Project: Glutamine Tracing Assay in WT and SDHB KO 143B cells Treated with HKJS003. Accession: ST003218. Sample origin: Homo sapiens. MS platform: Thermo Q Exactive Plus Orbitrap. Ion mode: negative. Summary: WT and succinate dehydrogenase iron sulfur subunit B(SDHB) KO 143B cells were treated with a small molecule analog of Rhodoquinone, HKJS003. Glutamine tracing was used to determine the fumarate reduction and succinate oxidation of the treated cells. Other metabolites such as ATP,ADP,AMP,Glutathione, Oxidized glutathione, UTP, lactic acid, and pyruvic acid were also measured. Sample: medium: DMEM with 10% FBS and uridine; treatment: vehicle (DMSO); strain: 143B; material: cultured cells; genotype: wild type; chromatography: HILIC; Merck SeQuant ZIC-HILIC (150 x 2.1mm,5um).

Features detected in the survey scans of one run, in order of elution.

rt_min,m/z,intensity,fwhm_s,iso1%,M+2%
3.46,80.010,8.3e4,16,-,-
3.46,213.149,7.2e4,17,-,-
3.46,165.066,7.0e4,9,-,-
3.48,129.018,1.1e5,25,-,-
3.48,145.086,9.3e4,19,-,-
3.50,117.020,4.5e5,7,-,-
3.50,228.089,4.1e5,3,-,-
3.50,255.100,2.6e5,3,-,-
3.50,227.104,2.3e5,11,-,-
3.50,253.084,2.0e5,3,-,-
3.50,187.081,1.9e5,26,-,-
3.50,230.068,1.8e5,3,-,-
3.50,264.100,1.6e5,7,-,-
3.50,244.084,1.6e5,6,-,-
3.50,220.084,1.5e5,3,-,-
3.50,109.003,1.5e5,7,-,-
3.50,176.065,1.3e5,10,-,-
3.50,139.061,1.2e5,33,-,-
3.50,238.085,1.2e5,4,-,-
3.50,231.100,1.2e5,4,-,-
3.50,239.068,1.1e5,4,-,-
3.50,229.073,1.1e5,4,-,-
3.50,242.068,1.1e5,4,-,-
3.50,107.060,1.0e5,7,-,-
3.50,271.095,1.0e5,7,-,-
3.50,235.074,9.9e4,8,-,-
3.50,268.095,9.8e4,12,-,-
3.50,85.998,9.7e4,9,-,-
3.50,258.100,9.5e4,3,-,-
3.50,231.088,9.5e4,13,-,-
3.50,294.111,9.4e4,15,-,-
3.50,254.116,8.7e4,4,-,-
3.50,262.095,8.7e4,4,-,-
3.50,280.095,8.6e4,14,-,-
3.50,280.132,8.6e4,4,-,-
3.50,265.121,8.5e4,14,-,-
3.50,263.105,8.4e4,12,-,-
3.50,260.115,7.9e4,4,-,-
3.50,221.068,7.8e4,4,-,-
3.50,87.019,7.7e4,9,-,-
